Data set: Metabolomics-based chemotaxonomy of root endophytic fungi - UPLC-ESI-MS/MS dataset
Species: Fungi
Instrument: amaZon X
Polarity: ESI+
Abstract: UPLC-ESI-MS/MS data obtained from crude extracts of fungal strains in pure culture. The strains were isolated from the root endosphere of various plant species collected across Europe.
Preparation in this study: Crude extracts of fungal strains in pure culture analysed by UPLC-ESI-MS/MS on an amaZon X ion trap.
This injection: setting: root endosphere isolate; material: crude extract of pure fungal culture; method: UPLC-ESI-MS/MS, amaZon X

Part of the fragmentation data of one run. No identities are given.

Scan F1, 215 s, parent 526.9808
<mass>280.939 335.181 336.107 337.106 357.408 376.042 462.016 463.036 479.300 479.844 481.045 482.923 498.002 499.052 500.001 501.069 509.216 516.837</mass>
<I>8 11 9 18 9 8 8 13 8 8 11 10 100 71 25 19 9 10</I>

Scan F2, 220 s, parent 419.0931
<mass>147.178 165.042 166.143 256.096 274.041 275.126 292.066 293.060 354.022 373.141 384.111 391.148 397.225 400.156 400.443 401.131 402.143 415.011</mass>
<I>1 5 1 2 26 2 21 1 2 2 1 7 2 1 2 100 17 1</I>

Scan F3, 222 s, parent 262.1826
<mass>130.020 141.959 157.959 158.913 159.964 169.925 175.920 176.950 189.946 203.922 216.081 217.917 218.882 221.950 233.110 233.947 234.998 247.050</mass>
<I>10 16 100 9 8 9 49 26 29 58 15 73 10 30 8 77 29 9</I>

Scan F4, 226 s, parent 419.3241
<mass>164.991 256.069 257.022 274.077 275.018 292.056 293.050 302.209 334.116 373.934 375.266 383.019 390.001 391.172 395.903 400.057 401.112 402.137</mass>
<I>3 1 1 13 3 16 2 1 1 1 1 1 2 3 2 1 100 21</I>

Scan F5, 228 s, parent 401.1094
<mass>128.148 217.104 238.100 256.077 257.071 274.103 275.107 310.072 329.951 330.148 368.164 369.131 370.103 372.045 373.134 374.048 383.093 384.167</mass>
<I>16 8 7 100 15 16 7 12 8 10 10 26 9 8 61 11 43 7</I>

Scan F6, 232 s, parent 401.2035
<mass>127.980 204.997 256.002 273.919 274.122 275.142 309.866 328.273 337.945 361.012 369.077 371.058 373.071 374.076 380.732 383.158 384.097 390.443</mass>
<I>37 19 53 46 19 19 35 21 40 22 56 19 76 23 22 100 59 26</I>

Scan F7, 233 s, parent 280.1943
<mass>137.990 148.067 152.967 180.028 181.040 182.065 189.070 191.118 219.014 234.968 244.032 247.178 248.189 252.091 253.056 261.097 263.060 263.307</mass>
<I>4 5 13 100 10 9 3 4 7 6 4 3 4 5 10 10 6 7</I>

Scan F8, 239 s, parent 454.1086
<mass>213.050 322.238 347.071 378.852 395.057 395.892 407.889 409.055 413.503 422.741 423.040 424.977 426.048 427.041 434.955 435.271 437.074 438.036</mass>
<I>27 38 54 26 23 23 16 18 22 11 26 24 100 36 22 93 15 12</I>

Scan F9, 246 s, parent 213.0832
<mass>125.046 139.072 153.000 155.057 155.172 183.217 195.098 196.071</mass>
<I>13 3 2 5 1 2 100 13</I>

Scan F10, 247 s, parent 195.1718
<mass>125.047 133.959 139.115 141.115 154.995 175.989 176.994 177.188 177.928 179.116</mass>
<I>100 8 17 9 7 6 16 2 23 10</I>

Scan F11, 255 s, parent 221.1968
<mass>104.053 111.041 133.178 137.053 150.084 163.208 165.052 175.082 177.989 189.020 191.081 193.060 201.959 202.928 203.171 203.895 207.927 219.085</mass>
<I>33 72 33 14 20 39 11 100 20 9 80 45 21 43 12 16 11 5</I>

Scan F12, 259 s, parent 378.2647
<mass>172.041 208.003 208.986 216.022 218.035 234.993 235.869 251.136 278.063 290.099 304.137 305.092 322.060 333.153 334.102 335.112 350.066 351.075</mass>
<I>6 3 2 3 4 7 3 2 4 5 2 2 7 2 100 25 28 6</I>

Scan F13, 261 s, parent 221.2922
<mass>109.115 110.910 111.136 121.990 135.021 137.053 150.022 153.084 161.111 162.864 164.864 175.209 181.896 192.972 193.835 203.041 204.031 205.116</mass>
<I>7 10 20 5 4 10 8 11 34 5 5 21 5 26 15 100 17 13</I>

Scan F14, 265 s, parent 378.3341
<mass>227.093 251.134 252.928 264.790 279.077 315.277 322.084 323.058 333.096 334.085 335.120 341.103 348.986 350.092 350.774 351.062 360.339 368.056</mass>
<I>12 9 7 15 10 10 50 9 11 28 7 15 11 100 17 22 8 7</I>

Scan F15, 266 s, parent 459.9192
<mass>261.990 262.946 290.942 291.952 412.994 414.070 415.191 417.169 425.151 426.103 427.060 430.163 432.109 433.015 441.173 442.077 443.171 444.163</mass>
<I>15 9 100 20 6 9 27 6 12 6 6 9 13 6 10 11 67 8</I>

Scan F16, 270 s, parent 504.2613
<mass>177.089 205.072 249.008 265.068 283.156 293.089 371.177 415.264 456.985 459.232 460.219 461.284 464.096 468.652 469.171 486.803 487.195 488.173</mass>
<I>4 14 3 5 3 4 5 3 3 65 11 4 3 3 9 5 100 19</I>

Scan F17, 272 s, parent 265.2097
<mass>106.084 161.107 165.147 176.209 178.991 200.178 205.051 219.080 220.062 223.204 229.259 235.967 245.241 246.089 247.040 247.928 248.089 251.772</mass>
<I>25 100 25 23 47 30 52 36 47 21 32 79 30 21 82 27 27 36</I>

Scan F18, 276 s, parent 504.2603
<mass>205.061 218.963 221.017 404.944 458.004 458.903 459.188 460.142 460.992 464.063 468.060 469.019 483.738 485.064 485.837 486.834 487.183 487.988</mass>
<I>30 18 15 16 30 23 69 23 14 18 21 15 14 24 14 30 100 34</I>

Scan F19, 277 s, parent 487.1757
<mass>327.170 371.259 408.978 410.993 418.178 427.034 431.308 439.758 440.977 443.074 458.011 459.186 465.780 467.492 468.088 469.116 471.062 475.053</mass>
<I>47 43 44 34 34 36 47 62 54 68 100 80 42 43 80 64 42 35</I>

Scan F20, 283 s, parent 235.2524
<mass>111.080 133.012 161.104 162.013 163.148 165.044 175.084 177.094 189.032 191.042 192.929 199.204 206.116 216.801 217.018 217.160 217.991 219.898</mass>
<I>54 10 7 9 6 8 6 10 100 6 4 4 4 4 20 4 5 4</I>

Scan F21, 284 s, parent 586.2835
<mass>304.959 333.103 334.028 352.181 353.948 467.101 512.269 522.115 525.004 538.919 539.920 541.084 542.166 549.828 566.946 568.008 569.033 570.124</mass>
<I>26 22 29 25 24 27 23 32 40 27 66 67 24 28 39 100 62 35</I>

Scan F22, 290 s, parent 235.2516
<mass>111.032 120.147 133.022 157.020 162.991 165.024 171.928 175.054 177.126 179.030 180.897 185.024 187.991 189.100 191.201 193.100 217.038 218.055</mass>
<I>13 3 3 5 2 3 4 10 14 6 6 3 4 33 7 14 100 15</I>

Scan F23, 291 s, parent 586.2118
<mass>265.097 321.006 323.058 343.026 436.916 471.034 511.679 522.016 522.495 548.946 549.986 560.271 564.232 567.010 567.943 569.018 569.873 576.406</mass>
<I>33 27 29 100 25 42 28 49 28 38 41 28 33 70 55 50 41 32</I>

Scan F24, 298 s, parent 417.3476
<mass>174.068 184.845 189.890 195.824 197.907 224.838 225.884 226.857 229.874 242.862 243.761 244.784 372.094 376.795 387.167 397.934 399.120 400.074</mass>
<I>6 8 17 6 7 100 5 51 5 21 5 20 5 8 5 6 18 5</I>

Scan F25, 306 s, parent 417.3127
<mass>167.082 181.021 224.831 225.051 233.025 263.014 263.929 287.029 341.044 369.027 369.952 386.073 387.093 393.210 398.096 398.999 400.099 401.170</mass>
<I>77 45 60 37 32 45 34 30 44 31 34 43 100 41 46 61 48 99</I>

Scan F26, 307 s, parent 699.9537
<mass>284.986 512.397 567.089 568.271 580.397 637.100 653.800 654.866 664.141 668.525 669.244 669.989 674.362 675.669 676.585 680.758 681.103 682.152</mass>
<I>57 66 67 70 58 58 53 63 72 70 79 100 64 54 88 78 87 95</I>

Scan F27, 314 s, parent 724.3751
<mass>387.026 462.928 481.070 528.934 593.803 597.405 660.713 662.861 679.082 688.004 693.280 694.428 700.734 701.928 704.896 705.159 705.976 707.113</mass>
<I>31 31 31 34 35 54 36 44 31 41 69 47 54 44 55 55 65 100</I>

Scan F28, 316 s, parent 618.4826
<mass>205.024 367.076 383.135 439.179 459.231 481.123 482.018 488.077 547.226 556.079 557.128 565.334 575.207 583.072 599.006 600.046 600.391 602.188</mass>
<I>35 14 23 16 16 29 22 34 100 17 24 15 53 13 39 21 17 16</I>

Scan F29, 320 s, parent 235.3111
<mass>109.125 121.108 133.160 135.069 137.081 139.100 151.072 159.123 161.125 163.086 165.098 175.141 179.080 189.174 193.152 194.100 199.113 217.132</mass>
<I>16 23 20 12 15 48 18 18 37 100 14 71 16 23 68 13 28 35</I>

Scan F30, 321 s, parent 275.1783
<mass>144.164 144.991 172.084 184.960 190.866 204.022 217.208 218.991 230.272 234.147 246.117 247.026 256.041 256.295 257.141 257.855 258.084 260.043</mass>
<I>18 18 18 18 25 16 60 41 39 15 74 39 61 15 100 37 39 18</I>
